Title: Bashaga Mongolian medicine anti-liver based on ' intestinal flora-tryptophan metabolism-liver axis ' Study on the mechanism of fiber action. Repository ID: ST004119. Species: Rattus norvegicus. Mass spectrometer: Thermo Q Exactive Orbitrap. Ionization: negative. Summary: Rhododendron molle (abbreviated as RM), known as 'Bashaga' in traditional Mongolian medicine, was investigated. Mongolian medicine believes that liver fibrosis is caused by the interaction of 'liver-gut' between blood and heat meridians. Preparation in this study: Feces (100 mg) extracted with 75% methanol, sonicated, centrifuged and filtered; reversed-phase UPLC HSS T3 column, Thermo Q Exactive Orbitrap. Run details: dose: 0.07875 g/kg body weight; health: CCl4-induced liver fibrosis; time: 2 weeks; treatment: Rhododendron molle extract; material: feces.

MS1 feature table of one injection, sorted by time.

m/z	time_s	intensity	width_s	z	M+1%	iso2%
526.3864	587	8.7e4	9	-	-	-
417.2104	587	4.8e4	56	-	-	-
599.3195	587	4.7e4	30	-	-	-
521.3327	589	5.5e5	11	1	26	-
595.3849	589	5.3e5	9	1	33	-
326.2700	589	3.6e5	11	-	-	-
459.3117	589	2.4e5	9	-	-	-
352.2857	589	1.3e5	9	-	-	-
365.0730	589	9.0e4	17	-	-	-
461.3637	589	7.2e4	21	-	-	-
265.1333	589	5.4e4	17	-	-	-
163.9125	589	5.0e4	49	-	-	-
485.2938	589	3.8e4	26	-	-	-
478.3622	589	3.6e4	9	-	-	-
294.8305	589	2.8e4	26	-	-	-
192.9281	591	1.4e5	73	-	-	-
671.3644	591	1.4e5	9	-	-	-
146.9225	591	1.2e5	41	-	-	-
797.5575	591	1.1e5	15	1	60	-
538.3232	591	8.5e4	26	-	-	-
411.3478	591	6.9e4	21	-	-	-
511.3052	591	6.6e4	9	-	-	-
417.3009	591	4.7e4	26	-	-	-
174.8629	591	3.4e4	34	-	-	-
411.8808	591	3.4e4	28	-	-	-
323.1065	591	2.9e4	15	-	-	-
413.3060	593	4.6e5	9	1	30	-
283.2278	593	1.7e5	13	1	24	-
655.3382	593	1.2e5	9	-	-	-
471.3249	593	1.1e5	22	1	33	-
481.3534	593	8.0e4	22	-	-	-
499.3469	593	4.8e4	11	-	-	-
119.9063	593	4.1e4	13	-	-	-
112.9979	593	3.5e4	13	-	-	-
215.0012	593	3.0e4	45	-	-	-
118.9256	595	2.3e5	8	-	-	-
512.3706	595	1.3e5	11	-	-	-
489.2313	595	6.6e4	13	-	-	-
211.9139	595	4.5e4	26	-	-	-
102.9322	595	3.4e4	32	-	-	-
145.0495	595	3.3e4	11	-	-	-
286.8408	595	3.0e4	17	-	-	-
294.1825	595	3.0e4	19	-	-	-
206.8972	595	2.8e4	36	-	-	-
433.3322	598	4.3e5	11	1	27	-
447.3478	598	2.7e5	11	1	26	-
313.2748	598	1.5e5	11	-	-	-
435.3120	598	9.9e4	28	-	-	-
447.2752	598	8.2e4	6	-	-	-
425.2821	598	5.1e4	15	-	-	-
189.8501	598	4.7e4	39	-	-	-
383.3166	598	4.1e4	21	-	-	-
356.1296	598	2.8e4	17	-	-	-
473.2885	600	5.4e5	6	-	-	-
490.2785	600	4.5e5	6	-	-	-
495.2704	600	1.5e5	13	-	-	-
209.9184	600	8.2e4	58	-	-	-
194.9235	600	6.4e4	54	-	-	-
298.1562	600	5.8e4	32	-	-	-
489.2632	600	5.4e4	9	-	-	-
226.9087	600	3.9e4	30	-	-	-
509.3844	600	3.9e4	32	-	-	-
306.9190	600	3.2e4	41	-	-	-
498.3436	602	2.2e5	28	-	-	-
594.3773	602	1.8e5	13	-	-	-
469.3684	602	7.0e4	9	-	-	-
398.8863	602	3.6e4	17	-	-	-
401.1423	604	5.1e5	6	1	30	-
471.3105	604	4.5e5	9	1	29	-
453.1951	604	3.4e5	6	-	-	-
536.3373	604	2.6e5	11	1	34	-
118.9256	604	2.5e5	9	-	-	-
372.2577	604	2.2e5	11	-	-	-
519.3470	604	1.5e5	11	-	-	-
523.3054	604	1.3e5	11	-	-	-
424.2856	604	1.2e5	9	-	-	-
535.2727	604	9.6e4	26	1	33	-
509.3170	604	8.3e4	9	-	-	-
427.2964	604	6.6e4	15	-	-	-
673.5402	604	6.0e4	13	1	50	-
235.8434	604	5.0e4	28	-	-	-
539.3017	604	4.8e4	17	-	-	-
563.4309	604	3.9e4	15	-	-	-
413.8813	604	3.8e4	34	-	-	-
270.7785	604	3.8e4	13	-	-	-
441.3014	604	3.2e4	11	-	-	-
138.0185	604	3.1e4	36	-	-	-
547.3486	606	5.3e5	11	1	35	-
297.1528	606	3.1e5	47	-	-	-
101.9324	606	2.1e5	58	-	-	-
396.8910	606	7.7e4	34	-	-	-
260.9162	606	5.4e4	49	-	-	-
208.8242	606	3.5e4	34	-	-	-
190.0137	606	3.2e4	32	-	-	-
537.3200	608	8.4e4	26	-	-	-
564.3384	608	7.1e4	17	-	-	-
328.9036	608	6.4e4	45	-	-	-
353.2885	608	3.8e4	9	-	-	-
326.1876	608	3.7e4	92	-	-	-
224.8030	608	3.3e4	30	-	-	-
